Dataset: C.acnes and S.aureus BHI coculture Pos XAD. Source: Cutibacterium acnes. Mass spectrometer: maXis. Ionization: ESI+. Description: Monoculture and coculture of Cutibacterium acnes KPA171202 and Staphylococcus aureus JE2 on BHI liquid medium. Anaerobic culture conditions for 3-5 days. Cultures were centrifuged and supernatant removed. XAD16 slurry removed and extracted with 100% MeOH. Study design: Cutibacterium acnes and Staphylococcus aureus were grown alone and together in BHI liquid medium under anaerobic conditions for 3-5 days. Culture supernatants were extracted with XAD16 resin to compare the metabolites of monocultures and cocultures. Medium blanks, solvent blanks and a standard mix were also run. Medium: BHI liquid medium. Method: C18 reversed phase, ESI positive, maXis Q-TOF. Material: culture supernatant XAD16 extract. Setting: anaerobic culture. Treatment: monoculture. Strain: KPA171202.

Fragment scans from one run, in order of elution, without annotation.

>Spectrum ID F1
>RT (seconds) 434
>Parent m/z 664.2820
          MZ       height
    203.1010          100
    136.0741           49
    204.1061           16
    230.1092           13
    229.1528           12
    170.0563           11
    244.1297           11
    622.0308           11
    177.1096           10
    137.0752            7
    227.0977            7
    337.2321            6
    338.1680            6
    485.2077            6
    157.1010            5
    299.1231            5
    402.1226            5
    245.1295            5
    326.2060            5
    230.1516            5
    549.3098            5
    195.1094            5
$$$$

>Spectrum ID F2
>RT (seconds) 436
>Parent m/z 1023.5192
          MZ       height
   1023.5200          100
    245.1124           10
    244.1304            7
    384.2240            7
    583.3345            6
    383.2338            6
    827.4225            6
    910.4361            5
    215.1347            5
    441.2560            4
    229.1579            4
    230.1569            4
    496.2730            4
    440.2539            3
    828.4377            3
    226.1162            3
    287.1759            3
    397.1346            3
    211.1414            3
    628.3471            3
    249.1081            3
    210.1224            3
$$$$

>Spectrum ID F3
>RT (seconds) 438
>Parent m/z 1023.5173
          MZ       height
   1023.5153          100
    245.1122           14
    244.1259            9
    229.1572            8
    383.2244            7
    827.4359            7
    910.4352            5
    344.1799            4
    440.2443            4
    217.1319            3
    246.1121            3
    828.4319            3
    781.4589            3
    405.2030            3
    170.0593            3
    171.0724            2
    911.4430            2
    326.2229            2
    187.1044            2
    384.2198            2
    353.1591            2
    584.3267            2
$$$$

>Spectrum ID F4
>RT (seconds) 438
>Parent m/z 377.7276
          MZ       height
    287.2129          100
    315.2052           92
    174.1253           79
    188.1422           52
    244.1288           46
    288.2119           26
    227.1015           26
    316.2074           20
    147.0769           15
    170.0606           13
    171.0626           12
    169.1340           11
    311.1145            8
    175.1322            8
    228.1059            7
    197.1287            6
    219.1416            6
    245.1252            5
    329.1271            5
    189.0752            5
    157.1008            5
    214.0886            4
$$$$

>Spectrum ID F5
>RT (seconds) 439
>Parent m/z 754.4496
          MZ       height
    244.1281          100
    315.2054           64
    287.2119           26
    412.2571           21
    245.1309           16
    440.2478           14
    174.1279           14
    511.3302           14
    316.2106           11
    229.1535            8
    147.0750            8
    188.1421            7
    169.1335            6
    288.2150            6
    441.2519            6
    512.3284            5
    197.1272            4
    227.1044            4
    344.1785            4
    413.2632            4
    230.1132            4
    483.3349            3
$$$$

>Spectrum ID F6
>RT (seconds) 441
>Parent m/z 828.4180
          MZ       height
    358.1653          100
    475.2250           71
    386.1590           64
    711.3619           41
    476.2280           28
    211.1432           27
    359.1686           22
    326.2059           21
    596.2982           20
    503.2198           19
    387.1622           18
    712.3564           17
    183.1502           15
    344.1818           11
    229.1543           10
    483.2115            9
    504.2141            9
    273.0755            9
    568.3041            8
    439.2282            8
    244.1312            7
    230.1114            7
$$$$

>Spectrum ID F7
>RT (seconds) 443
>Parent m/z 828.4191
          MZ       height
    358.1650          100
    475.2229           81
    386.1598           62
    711.3639           28
    503.2156           28
    476.2241           25
    229.1542           22
    359.1670           21
    211.1428           20
    344.1818           20
    596.3029           19
    387.1616           17
    326.2084           17
    183.1497           14
    712.3597           13
    197.1296            9
    439.2269            9
    504.2209            9
    568.2990            8
    244.1281            8
    360.1786            8
    597.3023            7
$$$$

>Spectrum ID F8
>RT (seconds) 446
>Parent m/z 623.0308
          MZ       height
    540.0049          100
    623.0338           95
    477.9862           42
    558.0186           33
    475.9965           22
    393.9691           20
    455.9865           18
    413.9754           16
    541.0085           15
    415.9719           15
    331.9527           13
    289.9412           13
    287.9456            6
    457.9811            6
    351.9596            6
    373.9590            5
    394.9685            4
    559.0124            4
    125.9918            4
    269.9397            4
    290.9244            4
    292.9211            4
$$$$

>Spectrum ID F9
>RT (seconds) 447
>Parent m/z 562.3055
          MZ       height
    229.1547          100
    227.1023           46
    344.1805           36
    455.2650           26
    295.1641           25
    199.1078           21
    230.1567           19
    245.1269           19
    392.2120           15
    229.1173           15
    261.1585           14
    305.1453           13
    486.2735           13
    217.1295           13
    296.1700           13
    358.2092           13
    375.2341           13
    472.2896           13
    342.1782           10
    247.1284           10
    487.2811            9
    326.1736            9
$$$$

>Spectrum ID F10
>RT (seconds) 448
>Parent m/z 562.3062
          MZ       height
    229.1527          100
    227.1032           41
    199.1075           36
    344.1815           35
    245.1265           34
    295.1631           27
    486.2735           21
    217.1330           21
    136.0749           16
    358.2090           14
    261.1625           13
    229.1206           13
    455.2632           12
    230.1562           12
    458.2723           12
    392.2183           11
    305.1479           10
    296.1682            9
    306.1470            9
    472.2903            9
    342.1803            9
    200.1103            8
$$$$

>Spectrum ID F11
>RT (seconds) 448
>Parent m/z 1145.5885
          MZ       height
   1145.5927          100
    229.1510            5
    653.3743            4
    584.3292            4
    344.1803            4
    583.3240            4
    852.4922            4
    540.2892            4
    245.1127            3
    244.1288            3
    827.4232            2
    511.2939            2
    215.1404            2
    539.2843            2
    851.4068            2
    260.1290            2
    472.2337            2
    781.4422            2
    780.4248            2
    539.2417            2
   1047.5132            2
    430.2859            2
$$$$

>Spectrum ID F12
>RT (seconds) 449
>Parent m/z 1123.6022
          MZ       height
    539.2870          100
    652.3686           78
    344.1784           74
    392.2187           55
    295.1645           53
    583.3234           47
    472.2412           38
    653.3754           33
    511.2889           29
    540.2906           26
    780.4314           25
    584.3264           18
    781.4372           17
    345.1812           16
    455.2624           15
    454.2274           13
    296.1708           11
    541.2915           10
    455.2230            9
    227.1040            9
    782.4377            9
    585.3261            8
$$$$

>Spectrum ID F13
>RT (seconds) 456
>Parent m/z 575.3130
          MZ       height
    215.1389          100
    270.1449           23
    308.1975           19
    216.1442           13
    537.3049           12
    391.2276           10
    211.1414           10
    230.1158            9
    226.1553            9
    519.2894            9
    229.1499            8
    253.1212            8
    316.1839            7
    409.2456            6
    254.1503            6
    351.1997            6
    437.1942            6
    217.1451            5
    312.1919            5
    263.1384            5
    520.2762            5
    245.1154            5
$$$$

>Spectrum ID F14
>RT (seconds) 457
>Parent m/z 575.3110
          MZ       height
    215.1378          100
    270.1442           19
    308.1962           13
    226.1555           10
    253.1169            8
    409.2422            8
    216.1393            8
    391.2314            8
    537.2975            7
    254.1492            6
    519.2892            6
    229.1544            5
    211.1436            5
    169.1326            5
    316.1846            4
    230.1127            4
    195.1117            4
    298.1370            4
    263.1368            4
    199.1051            4
    183.1481            4
    509.3049            3
$$$$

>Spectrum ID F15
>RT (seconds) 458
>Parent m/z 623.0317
          MZ       height
    623.0314          100
    540.0056           91
    477.9898           37
    558.0145           35
    393.9694           21
    475.9948           21
    455.9871           20
    324.1397           15
    277.1382           14
    415.9725           14
    413.9746           12
    351.9579           11
    541.0078           11
    331.9529           10
    559.0151            6
    155.0289            6
    457.9854            5
    395.9651            5
    290.9245            5
    333.9485            4
    287.9444            4
    353.9528            4
$$$$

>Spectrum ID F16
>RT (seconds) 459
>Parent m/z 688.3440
          MZ       height
    335.1483          100
    183.1470           70
    363.1435           59
    211.1427           55
    268.0690           30
    229.1530           21
    336.1530           17
    364.1447           14
    326.2064           13
    460.1929           13
    184.1538            8
    116.0699            8
    244.1297            6
    327.2096            5
    212.1485            5
    230.1576            4
    269.0735            4
    215.1456            4
    245.1108            3
    217.0813            3
    437.1973            3
    187.1013            3
$$$$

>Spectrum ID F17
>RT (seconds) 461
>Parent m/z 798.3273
          MZ       height
    798.3298          100
    459.1839           25
    574.2090           19
    460.1919            8
    528.2015            7
    215.1368            6
    244.1294            6
    711.2868            5
    245.1146            5
    780.3188            5
    229.1510            5
    203.1040            4
    539.1716            4
    556.2026            4
    362.1313            4
    367.1646            3
    575.2110            3
    712.3097            3
    372.1474            3
    411.1823            3
    483.1852            3
    487.1739            3
$$$$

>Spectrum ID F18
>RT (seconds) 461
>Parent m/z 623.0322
          MZ       height
    540.0043          100
    623.0312           99
    477.9873           38
    558.0149           34
    475.9925           25
    393.9679           25
    415.9695           18
    413.9749           17
    455.9860           14
    331.9559           13
    541.0099           10
    351.9606            8
    333.9495            7
    559.0256            7
    457.9836            7
    269.9394            5
    478.9770            5
    395.9646            5
    291.9410            5
    329.9579            5
    373.9627            4
    289.9436            4
$$$$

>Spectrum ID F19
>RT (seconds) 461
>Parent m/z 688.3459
          MZ       height
    335.1504          100
    183.1492           72
    211.1441           65
    363.1432           63
    268.0710           40
    326.2068           30
    336.1526           18
    364.1476           14
    229.1577           13
    460.1934           10
    212.1470            7
    244.1277            7
    269.0736            6
    116.0718            6
    327.2084            6
    184.1537            5
    438.1924            4
    437.1880            4
    267.0865            4
    342.1546            4
    279.0839            4
    337.1537            4
$$$$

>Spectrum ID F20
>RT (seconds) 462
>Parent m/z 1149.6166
          MZ       height
    852.4829          100
    638.3500           48
    853.4878           45
    891.4936           29
    308.1954           27
    409.2415           23
    639.3540           22
    537.3022           20
    892.4971           17
    662.3887           16
    620.3383           14
   1105.6268           12
    391.2353           11
    935.4843           11
    215.1369           11
    854.4921           11
    254.1475           11
    519.2972           10
    410.2484            9
   1149.6102            9
    245.1120            9
    640.3572            9
$$$$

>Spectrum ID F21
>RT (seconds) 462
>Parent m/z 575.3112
          MZ       height
    215.1379          100
    270.1436           17
    308.1949           11
    216.1387           10
    409.2443            9
    226.1521            9
    391.2321            8
    537.3021            7
    316.1847            6
    253.1180            5
    298.1387            4
    211.1429            4
    254.1492            4
    183.1476            4
    230.1158            4
    519.2906            4
    538.2984            3
    365.2171            3
    440.2494            3
    199.1063            3
    195.1113            3
    294.1800            3
$$$$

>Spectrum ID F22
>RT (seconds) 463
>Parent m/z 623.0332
          MZ       height
    623.0315          100
    540.0054           90
    477.9865           43
    558.0151           36
    393.9691           25
    475.9933           21
    455.9869           19
    413.9750           16
    331.9549           12
    415.9700           12
    351.9575           11
    541.0071           10
    291.9374            7
    353.9548            6
    289.9429            6
    457.9816            6
    411.9840            6
    478.9860            5
    354.9408            4
    333.9518            4
    373.9618            4
    290.9322            4
$$$$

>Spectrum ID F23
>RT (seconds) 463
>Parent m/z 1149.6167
          MZ       height
    852.4828          100
    638.3503           56
    891.4970           36
    308.1941           34
    409.2449           33
    853.4874           32
    215.1356           21
    537.3004           20
    620.3442           19
    892.4931           19
    639.3558           18
    254.1465           18
    391.2307           17
   1106.6345           15
   1105.6096           14
    351.2046           14
    854.4893           13
    662.3834           13
    935.4854           11
    519.2897           10
    538.3102            9
    834.4729            9
$$$$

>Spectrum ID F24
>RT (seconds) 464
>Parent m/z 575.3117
          MZ       height
    215.1385          100
    270.1442           22
    216.1405           14
    308.1959           12
    226.1540           11
    316.1838           10
    537.3058            9
    391.2342            7
    409.2436            7
    254.1487            7
    298.1402            6
    253.1182            5
    211.1440            5
    195.1113            4
    426.2687            4
    381.2456            4
    519.2948            4
    440.2473            4
    183.1474            3
    280.2012            3
    185.0554            3
    230.1141            3
$$$$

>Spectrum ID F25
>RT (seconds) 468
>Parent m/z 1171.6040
          MZ       height
   1127.6166          100
   1128.6117           52
   1171.6044           26
   1129.6108           23
    411.1785           10
    245.1075           10
    215.1385            8
    751.3369            8
    583.3228            7
    207.1154            7
    574.2410            7
    229.1522            7
    628.3089            6
    798.3291            6
    329.1798            6
    212.1047            6
    537.1155            6
    827.4349            5
    344.1945            5
    554.3373            5
    459.1804            5
    388.1253            5
$$$$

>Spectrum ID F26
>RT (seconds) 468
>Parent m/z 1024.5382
          MZ       height
    539.2866          100
    392.2181           69
    295.1653           69
    652.3688           59
    245.1121           45
    583.3234           44
    540.2854           43
    511.2882           42
    653.3668           27
    314.1830           23
    296.1662           16
    355.1608           16
    373.1660           14
    393.2195           14
    584.3257           13
    455.2648           12
    780.4276           10
    541.2968           10
    427.2660            9
    512.2924            9
    827.4351            8
    356.1436            8
$$$$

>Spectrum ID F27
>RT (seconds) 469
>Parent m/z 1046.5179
          MZ       height
   1046.5205          100
    229.1560           12
    229.1017            6
    215.1390            5
    344.1816            4
    849.4127            4
    245.1117            4
    301.1516            4
    539.2369            4
    247.1098            4
    211.1438            4
    392.2257            4
    343.1880            4
    170.0610            3
    279.1443            3
    342.1768            3
    540.3042            3
    230.1188            3
    476.1232            3
    244.1231            3
    396.1372            3
    341.1883            3
$$$$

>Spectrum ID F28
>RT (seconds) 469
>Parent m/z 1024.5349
          MZ       height
    539.2854          100
    392.2170           71
    295.1646           66
    652.3709           53
    245.1133           41
    511.2886           34
    583.3257           31
    540.2914           27
    373.1718           23
    653.3731           19
    314.1862           16
    584.3209           16
    780.4276           15
    342.1777           14
    827.4349           13
    486.2608           12
    512.2975           11
    455.2639            9
    393.2265            9
    355.1602            9
    209.0888            8
    781.4322            8
$$$$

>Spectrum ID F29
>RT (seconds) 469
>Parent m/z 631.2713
          MZ       height
    229.0964          100
    184.0750           26
    258.1052           21
    230.0976           18
    276.1153            9
    183.0920            8
    283.1458            8
    241.0847            6
    197.1303            6
    255.1483            5
    147.0766            5
    240.1041            5
    485.1962            5
    257.0887            4
    120.0826            4
    229.1542            4
    328.1585            4
    259.1052            4
    631.2745            4
    199.1065            4
    245.1117            4
    241.1182            4
$$$$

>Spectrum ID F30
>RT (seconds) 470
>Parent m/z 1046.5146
          MZ       height
   1046.5195          100
    245.1136            8
    229.1544            5
    244.1327            4
    827.4344            3
    227.1097            3
    549.2454            2
    527.2511            2
    583.3187            2
    246.1144            2
    326.2002            2
    202.0902            2
    230.1095            2
    316.1979            2
    652.3172            2
    360.1903            2
    560.2700            2
    749.3614            2
   1044.4524            2
    342.1880            2
    344.1828            2
    410.1891            2
$$$$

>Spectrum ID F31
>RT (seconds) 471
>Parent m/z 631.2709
          MZ       height
    229.0959          100
    258.1091           17
    241.0795           15
    184.0757           14
    183.0909           12
    230.1005           11
    188.0706            9
    283.1419            7
    263.1313            6
    259.1019            6
    276.1180            6
    130.0469            5
    231.1084            5
    360.1921            5
    356.1561            5
    255.1402            4
    485.2049            4
    229.1597            4
    147.0764            4
    284.1478            4
    185.0803            3
    285.0834            3
$$$$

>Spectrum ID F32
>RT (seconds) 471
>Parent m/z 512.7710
          MZ       height
    245.1150          100
    295.1616           42
    217.1336           35
    227.1039           30
    342.1811           25
    486.2654           20
    392.2144           19
    246.1179           17
    455.2616           14
    209.0889           13
    120.0816           13
    244.1297           11
    170.1165           11
    355.1679           10
    181.0963           10
    283.1294           10
    375.2357           10
    229.1580           10
    218.1380            9
    344.2038            9
    358.2207            9
    296.1684            8
$$$$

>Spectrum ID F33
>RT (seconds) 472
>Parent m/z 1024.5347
          MZ       height
    392.2176          100
    295.1649           97
    539.2863           92
    652.3709           75
    245.1128           67
    583.3243           46
    511.2885           41
    540.2916           35
    373.1705           24
    653.3764           23
    780.4268           21
    314.1845           21
    393.2211           20
    355.1599           19
    356.1442           18
    512.2897           17
    584.3290           15
    342.1783           14
    455.2626           14
    296.1675           14
    427.2649           12
    827.4276           12
$$$$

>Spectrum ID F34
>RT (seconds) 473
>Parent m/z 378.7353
          MZ       height
    176.1426          100
    317.2225           20
    244.1284           17
    177.1477           10
    169.1297           10
    289.2213            9
    227.1032            7
    147.0802            7
    290.2309            6
    318.2229            4
    197.1282            4
    211.1385            4
    188.0678            4
    183.1467            3
    236.1396            3
    291.1658            3
    234.1455            3
    146.0963            3
    332.1065            3
    268.1317            3
    125.0772            2
    195.0321            2
$$$$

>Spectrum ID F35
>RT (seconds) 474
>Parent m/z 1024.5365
          MZ       height
    539.2852          100
    392.2165           79
    295.1642           77
    245.1119           66
    652.3726           63
    583.3230           55
    511.2911           46
    540.2887           31
    584.3236           29
    653.3770           26
    373.1719           23
    780.4312           21
    393.2226           19
    314.1846           19
    355.1614           19
    455.2632           17
    356.1472           15
    512.2943           13
    486.2675           10
    296.1687           10
    781.4431            8
    342.1807            7
$$$$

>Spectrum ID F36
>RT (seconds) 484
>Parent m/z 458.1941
          MZ       height
    229.1546          100
    230.1585           14
    183.1468           11
    154.0463            9
    170.0615            8
    168.1012            7
    213.0710            6
    130.0446            5
    310.1479            5
    189.0810            5
    249.1353            5
    132.1019            5
    133.9965            4
    172.0963            4
    196.1105            4
    285.1762            4
    244.1046            4
    211.0812            4
    202.0532            4
    122.0624            4
    201.0962            4
    214.0935            4
$$$$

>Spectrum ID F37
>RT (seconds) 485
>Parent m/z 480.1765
          MZ       height
    367.0922          100
    480.1757           54
    368.0979           26
    270.0406           18
    320.0998           14
    235.1649           13
    251.1315           10
    211.1345            9
    209.0581            9
    252.0827            8
    434.1968            8
    229.1549            8
    279.0724            7
    202.0489            7
    251.0841            7
    116.0666            6
    416.1788            6
    338.2025            6
    105.0039            6
    207.1101            6
    295.1748            6
    124.0463            6
$$$$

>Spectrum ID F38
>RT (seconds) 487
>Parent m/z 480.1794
          MZ       height
    367.0934          100
    480.1783           57
    270.0408           18
    369.0882           13
    368.0988           13
    207.1151           12
    434.1979           10
    251.1321           10
    303.0975            8
    144.0436            8
    138.0538            8
    322.1640            8
    149.0947            7
    224.0343            7
    213.1264            7
    187.1016            7
    434.1570            7
    279.0723            6
    315.1669            6
    143.0867            6
    294.1731            6
    211.1432            6
$$$$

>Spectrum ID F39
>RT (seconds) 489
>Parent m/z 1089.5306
          MZ       height
    376.1861          100
    601.2636           67
    454.1894           57
    261.1223           46
    377.1831           35
    714.3431           28
    715.3483           24
    262.1241           17
    716.3611           13
    974.4583           12
    211.1465           12
    279.1387           11
    233.1332           11
    117.0704           10
    456.1892           10
    489.2720            9
    553.2811            9
    583.3235            9
    234.1398            8
    227.0986            8
    343.1542            8
    229.1098            7
$$$$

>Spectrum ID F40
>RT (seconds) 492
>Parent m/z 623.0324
          MZ       height
    540.0082          100
    623.0328           80
    477.9891           45
    558.0174           33
    475.9923           24
    393.9717           21
    455.9857           18
    415.9742           16
    413.9778           14
    541.0093           14
    331.9532           13
    289.9439            8
    351.9630            7
    457.9825            7
    395.9707            5
    559.0186            5
    287.9437            4
    478.9882            4
    269.9379            4
    311.9518            4
    352.9477            4
    353.9537            3
$$$$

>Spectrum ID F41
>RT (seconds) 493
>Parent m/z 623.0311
          MZ       height
    540.0049          100
    623.0316           96
    477.9897           39
    558.0151           30
    393.9693           25
    475.9932           23
    331.9536           18
    455.9901           17
    413.9757           16
    415.9751           13
    541.0099           10
    351.9604            8
    289.9394            7
    457.9879            7
    478.9872            6
    395.9713            6
    291.9397            6
    287.9466            6
    353.9544            5
    269.9350            5
    349.9631            5
    290.9248            5
$$$$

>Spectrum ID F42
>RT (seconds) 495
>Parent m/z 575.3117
          MZ       height
    215.1373          100
    270.1419           22
    216.1388           18
    211.1440           11
    537.3028           11
    183.1494           10
    409.2444            9
    254.1508            9
    308.1953            9
    253.1231            8
    226.1581            8
    298.1309            7
    391.2332            6
    130.0656            6
    520.2872            5
    294.1806            4
    223.1482            4
    195.1105            4
    280.2010            4
    181.0961            4
    316.1875            4
    247.1333            4
$$$$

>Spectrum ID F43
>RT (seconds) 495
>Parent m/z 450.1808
          MZ       height
    321.1224          100
    130.0652           57
    245.1074           49
    275.1142           25
    257.1076           22
    246.1142           20
    322.1209           14
    276.1182           12
    120.0783            7
    247.1184            6
    258.1147            5
    303.1074            5
    188.1390            5
    259.1227            5
    292.1255            4
    244.0987            4
    244.1278            4
    387.1979            4
    170.0504            4
    190.1537            4
    237.1072            4
    192.0696            4
$$$$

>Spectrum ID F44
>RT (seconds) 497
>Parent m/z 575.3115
          MZ       height
    215.1384          100
    270.1433           22
    308.1939           17
    216.1414           13
    226.1537           12
    251.1511           12
    253.1194           10
    391.2277            9
    409.2477            8
    537.3038            7
    211.1419            7
    316.1867            7
    254.1473            7
    312.1969            7
    183.1478            5
    157.0584            5
    223.1540            5
    263.1345            5
    230.1154            5
    519.2941            5
    294.1870            4
    126.0573            4
$$$$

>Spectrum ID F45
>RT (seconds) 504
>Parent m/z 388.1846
          MZ       height
    184.0737          100
    229.0967           58
    183.0892           25
    130.0651           16
    185.0752           16
    120.0789           11
    146.0562            9
    179.0796            9
    205.1014            9
    171.0115            8
    130.0484            8
    195.0936            8
    112.0752            8
    193.0895            8
    227.0692            7
    230.0773            7
    212.0768            7
    214.1295            7
    229.1356            7
    199.0654            7
    221.0928            7
    105.0714            7
$$$$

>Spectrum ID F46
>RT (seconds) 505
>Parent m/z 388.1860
          MZ       height
    184.0732          100
    229.0952           40
    183.0933           23
    185.0799           18
    188.0710           18
    130.0667           13
    146.0589           12
    223.0593            7
    240.0654            7
    230.0895            7
    305.1158            7
    156.0823            6
    262.0827            6
    202.1026            6
    226.1198            6
    228.0718            6
    346.1263            5
    161.1307            5
    166.0684            5
    269.1066            5
    213.1016            5
    259.1173            5
$$$$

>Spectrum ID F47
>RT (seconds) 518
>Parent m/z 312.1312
          MZ       height
    185.0690          100
    266.1265           61
    213.0637           37
    167.0604           21
    267.1278           18
    186.0736           17
    181.0731           12
    248.1135           11
    214.0741            9
    221.1057            8
    163.0335            7
    107.0801            7
    253.2171            7
    117.0367            6
    119.0626            6
    249.1011            6
    155.0449            5
    209.1216            5
    255.1220            5
    140.0470            5
    149.1393            5
    154.0668            5
$$$$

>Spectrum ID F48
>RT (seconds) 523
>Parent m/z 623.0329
          MZ       height
    540.0054          100
    623.0347           96
    477.9882           39
    558.0175           34
    393.9697           25
    475.9947           18
    413.9760           17
    455.9889           16
    541.0130           12
    331.9515           12
    415.9720           11
    289.9435            9
    351.9562            7
    457.9890            6
    478.9869            6
    290.9254            6
    329.9576            5
    269.9379            5
    333.9451            4
    416.9634            4
    287.9513            4
$$$$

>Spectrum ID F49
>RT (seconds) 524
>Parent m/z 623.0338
          MZ       height
    540.0071          100
    623.0315           99
    477.9868           42
    558.0159           37
    393.9697           29
    475.9915           27
    455.9857           23
    415.9747           20
    541.0092           15
    331.9507           14
    413.9743           14
    457.9845           10
    289.9408           10
    478.9847            9
    373.9628            8
    351.9587            8
    333.9492            7
    269.9346            6
    287.9489            6
    291.9364            6
    353.9534            5
    267.9415            5
$$$$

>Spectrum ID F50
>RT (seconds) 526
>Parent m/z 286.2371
          MZ       height
    171.0131          100
    155.0167           25
    172.0131           13
    173.0098           13
    153.0043            9
    221.1008            9
    110.0708            9
    121.0130            6
    137.0049            6
    132.0999            6
    223.1489            5
    156.9979            5
    105.9867            4
    237.0895            3
    109.1032            3
    114.0917            3
    116.0769            2
    122.0170            2
    284.2882            2
    104.9881            2
$$$$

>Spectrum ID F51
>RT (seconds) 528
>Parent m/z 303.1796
          MZ       height
    171.0128          100
    155.0172           28
    237.0971           15
    172.0086           13
    303.1819            8
    221.1040            8
    173.0052            6
    153.0009            6
    121.0151            5
    172.9890            5
    192.0105            5
    210.0753            5
    238.0985            4
    136.0178            4
    157.0283            4
    189.1444            4
    154.0786            4
    222.0983            4
$$$$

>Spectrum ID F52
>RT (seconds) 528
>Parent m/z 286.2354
          MZ       height
    171.0125          100
    155.0169           37
    110.0727           16
    172.0152           15
    152.9982           12
    121.0119           11
    223.1540           10
    178.1373            9
    221.0996            8
    156.0195            7
    173.0141            7
    237.0947            7
    174.0896            5
    111.0953            4
    137.0046            4
    217.0699            4
    173.1336            4
    118.9966            4
    179.0494            4
    243.1469            4
    162.1034            3
    175.0077            3
$$$$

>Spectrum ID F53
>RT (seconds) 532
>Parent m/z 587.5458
          MZ       height
    587.5472          100
    469.1581           10
    355.1470            9
    211.1401            8
    340.0987            7
    241.1110            7
    229.1539            7
    266.1133            7
    170.0606            6
    184.0719            6
    212.1349            6
    187.1053            6
    183.1494            6
    234.0912            6
    557.9926            6
    245.1040            6
    294.0953            5
    165.0213            5
    585.3380            5
    331.1831            5
    132.9841            5
    185.0777            4
$$$$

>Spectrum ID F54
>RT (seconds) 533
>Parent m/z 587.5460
          MZ       height
    587.5491          100
    294.1022           14
    469.1524           12
    341.1108            9
    248.1429            7
    340.1046            7
    323.0951            7
    293.1158            7
    167.1137            7
    312.1136            5
    164.9330            5
    395.1338            5
    584.3264            5
    182.0248            5
    231.1674            5
    295.1004            5
    255.1418            5
    358.1475            5
    361.1507            5
    332.0905            5
    160.0534            5
    211.0537            5
$$$$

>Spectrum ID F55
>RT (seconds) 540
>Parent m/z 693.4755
          MZ       height
    693.4781          100
    138.0524            3
    320.1530            3
    201.1232            3
    313.0418            2
    341.1481            2
    120.0782            2
    268.1017            2
    204.0855            2
    268.1698            2
    259.0991            2
    275.1262            2
    244.1344            2
    323.2495            2
    691.3929            2
    321.2331            2
    364.1240            2
    395.1898            2
    471.2367            2
    504.2104            2
    322.2471            2
    362.3660            2
$$$$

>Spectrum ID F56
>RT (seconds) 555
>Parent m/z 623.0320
          MZ       height
    540.0056          100
    623.0315           87
    477.9884           42
    558.0165           31
    393.9684           25
    475.9930           25
    455.9881           22
    331.9540           13
    415.9702           13
    541.0088           13
    413.9750           13
    351.9596           10
    457.9839            8
    353.9535            6
    478.9893            5
    289.9428            5
    290.9281            5
    245.9356            5
    352.9396            5
    287.9471            5
    291.9362            5
    333.9466            5
$$$$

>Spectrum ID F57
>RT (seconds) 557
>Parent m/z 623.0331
          MZ       height
    540.0067          100
    623.0307           96
    477.9866           46
    558.0170           33
    393.9686           28
    475.9946           24
    455.9883           18
    413.9773           13
    541.0087           13
    415.9724           13
    331.9495            8
    289.9422            7
    353.9537            6
    559.0223            6
    352.9475            6
    457.9829            5
    395.9699            5
    329.9597            5
    291.9396            5
    477.0005            4
    269.9384            4
    391.9740            4
$$$$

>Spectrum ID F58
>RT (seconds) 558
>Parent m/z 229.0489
          MZ       height
    183.0900          100
    184.0925           26
    148.0880           13
    189.1142           11
    112.0783            9
    142.0571            9
    183.0581            8
    125.0608            7
    115.0532            6
    166.0660            6
    186.0861            6
    118.0637            6
    108.0524            5
    130.0666            5
    173.0879            5
$$$$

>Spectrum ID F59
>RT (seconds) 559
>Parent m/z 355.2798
          MZ       height
    355.2800          100
    137.0646           10
    133.0691            8
    245.1360            6
    222.1241            6
     97.0545            6
    294.2100            5
    297.2615            5
    245.1594            4
    125.0700            4
    130.0651            4
    197.1321            4
    319.1381            4
    351.2953            4
    185.0776            4
    209.0838            4
    214.1514            4
     97.9993            4
    115.0057            4
    200.0717            4
    128.0439            4
    326.1321            4
$$$$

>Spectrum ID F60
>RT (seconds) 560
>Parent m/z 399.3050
          MZ       height
    399.3106          100
    242.0831           13
    336.2254           13
    397.2449            6
    211.1434            6
    397.2867            6
    269.1108            6
    296.2957            5
    337.2240            5
    236.1124            5
    118.0703            5
    223.0781            5
    193.0155            4
    213.0612            4
    279.0885            4
    253.1264            4
    242.1284            4
    257.1299            4
    136.0736            4
    170.0644            4
    267.1831            4
$$$$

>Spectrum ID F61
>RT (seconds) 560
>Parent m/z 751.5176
          MZ       height
    751.5203          100
    437.1985            2
    622.0217            2
    132.9861            2
    244.1254            2
    392.2389            2
    229.1531            1
    362.2060            1
    419.2073            1
    431.1012            1
    749.3944            1
    133.0938            1
    177.1093            1
    407.0556            1
    708.3508            1
    206.1552            1
    292.1335            1
    155.0725            1
    229.1019            1
    218.1415            1
    414.1232            1
    452.1306            1
$$$$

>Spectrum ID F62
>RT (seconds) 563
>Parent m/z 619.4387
          MZ       height
    619.4384          100
    540.0049           23
    477.9894           11
    558.0174            7
    393.9681            5
    475.9948            4
    455.9890            3
    415.9709            3
    413.9752            3
    351.9590            2
    331.9512            2
    541.0091            2
    457.9859            2
    269.9354            1
    289.9442            1
    287.9413            1
    478.9777            1
    291.9420            1
    290.9316            1
    373.9648            1
    125.9903            1
    333.9520            1
$$$$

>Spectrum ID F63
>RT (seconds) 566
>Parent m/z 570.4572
          MZ       height
    133.0856          100
    371.2266           49
    177.1100           35
    372.2353           13
    327.1986            8
    283.1779            8
    134.0921            7
    221.1379            7
    283.2790            7
    178.1140            6
    269.0967            5
    229.1596            5
    282.2779            5
    326.2015            4
    311.3174            4
    570.4576            4
    135.0822            4
    224.1038            4
    132.9879            4
    135.1057            3
    298.1695            3
    195.1150            3
$$$$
